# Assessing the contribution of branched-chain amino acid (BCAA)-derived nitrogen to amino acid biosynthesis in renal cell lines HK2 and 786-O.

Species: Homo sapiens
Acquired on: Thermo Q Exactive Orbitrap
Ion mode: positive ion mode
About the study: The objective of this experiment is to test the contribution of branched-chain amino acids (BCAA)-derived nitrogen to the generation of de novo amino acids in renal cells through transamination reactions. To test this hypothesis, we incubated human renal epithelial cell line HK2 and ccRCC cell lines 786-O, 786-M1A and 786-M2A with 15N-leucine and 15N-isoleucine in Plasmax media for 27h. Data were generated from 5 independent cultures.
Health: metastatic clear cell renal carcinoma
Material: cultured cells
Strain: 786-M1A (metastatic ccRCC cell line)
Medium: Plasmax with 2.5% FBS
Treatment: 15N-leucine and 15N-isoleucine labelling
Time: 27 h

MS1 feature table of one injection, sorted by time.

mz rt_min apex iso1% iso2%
145.985 8.98 4.5e5 - -
213.093 8.98 3.5e5 - -
229.118 8.98 2.3e5 - -
322.153 8.98 2.2e5 - -
248.112 8.98 2.0e5 - -
270.147 8.98 1.3e5 - -
237.195 8.98 1.2e5 - -
98.060 8.98 1.1e5 - -
432.588 8.98 1.0e5 - -
235.153 8.98 1.0e5 - -
246.133 8.98 9.8e4 - -
112.112 8.98 9.6e4 - -
233.914 9.00 1.0e6 - -
98.984 9.00 6.8e5 - -
523.046 9.00 4.8e5 18 24
123.055 9.00 3.3e5 - -
570.177 9.00 2.6e5 - -
177.069 9.00 2.3e5 - -
421.597 9.00 2.0e5 - -
501.064 9.00 2.0e5 - -
496.419 9.00 1.5e5 - -
232.040 9.00 1.5e5 - -
609.119 9.00 1.4e5 - -
626.078 9.00 1.3e5 - -
145.979 9.00 8.4e4 - -
143.048 9.02 7.7e5 - -
108.011 9.02 6.5e5 - -
252.996 9.02 5.5e5 - -
376.050 9.02 3.0e5 - -
189.030 9.02 2.9e5 - -
545.028 9.02 2.5e5 - -
246.021 9.02 1.9e5 - -
127.018 9.02 1.8e5 - -
648.060 9.02 1.7e5 - -
212.108 9.02 1.6e5 - -
611.182 9.02 1.2e5 - -
212.009 9.02 1.1e5 - -
212.076 9.02 1.0e5 - -
383.216 9.02 9.5e4 - -
382.199 9.02 9.4e4 - -
659.050 9.02 8.9e4 - -
115.075 9.02 8.9e4 - -
350.112 9.05 4.9e5 17 -
420.013 9.05 4.0e5 - -
126.007 9.05 2.7e5 - -
212.062 9.05 2.1e5 - -
116.107 9.05 1.1e5 - -
315.157 9.07 6.5e5 15 -
103.955 9.07 2.9e5 - -
237.910 9.07 2.4e5 - -
125.107 9.07 2.0e5 - -
273.017 9.07 1.6e5 - -
423.181 9.07 1.5e5 - -
198.112 9.07 1.5e5 - -
245.112 9.07 1.2e5 - -
344.227 9.07 1.2e5 - -
237.169 9.07 1.1e5 - -
159.065 9.07 8.8e4 - -
173.080 9.07 8.5e4 - -
681.031 9.07 8.4e4 - -
172.115 9.09 8.6e5 - -
332.998 9.09 3.2e5 - -
136.061 9.09 2.7e5 - -
151.032 9.09 1.7e5 - -
128.070 9.09 1.5e5 - -
277.198 9.09 1.3e5 - -
227.102 9.09 1.3e5 - -
234.088 9.09 1.0e5 - -
466.094 9.09 9.5e4 - -
188.127 9.09 9.0e4 - -
288.224 9.11 3.8e5 - -
332.004 9.11 2.9e5 - -
101.059 9.11 1.8e5 - -
126.009 9.11 9.5e4 - -
106.074 9.11 8.8e4 - -
254.993 9.13 1.2e5 - -
90.055 9.15 7.8e5 - -
105.953 9.15 1.4e5 - -
196.063 9.15 1.2e5 - -
144.992 9.15 8.9e4 - -
133.080 9.17 6.9e5 - -
88.075 9.17 6.9e5 - -
170.096 9.17 1.4e5 - -
405.105 9.17 1.3e5 - -
244.117 9.17 1.3e5 - -
129.077 9.17 9.7e4 - -
103.086 9.17 9.7e4 - -
150.037 9.17 9.2e4 - -
172.109 9.17 8.9e4 - -
86.060 9.20 8.8e5 - -
157.169 9.20 6.8e5 - -
343.152 9.20 2.7e5 - -
253.179 9.20 2.2e5 - -
90.091 9.20 2.1e5 - -
212.124 9.20 2.0e5 - -
164.066 9.20 1.7e5 - -
164.136 9.20 1.3e5 - -
117.091 9.20 1.3e5 - -
89.059 9.20 1.1e5 - -
215.163 9.20 9.9e4 - -
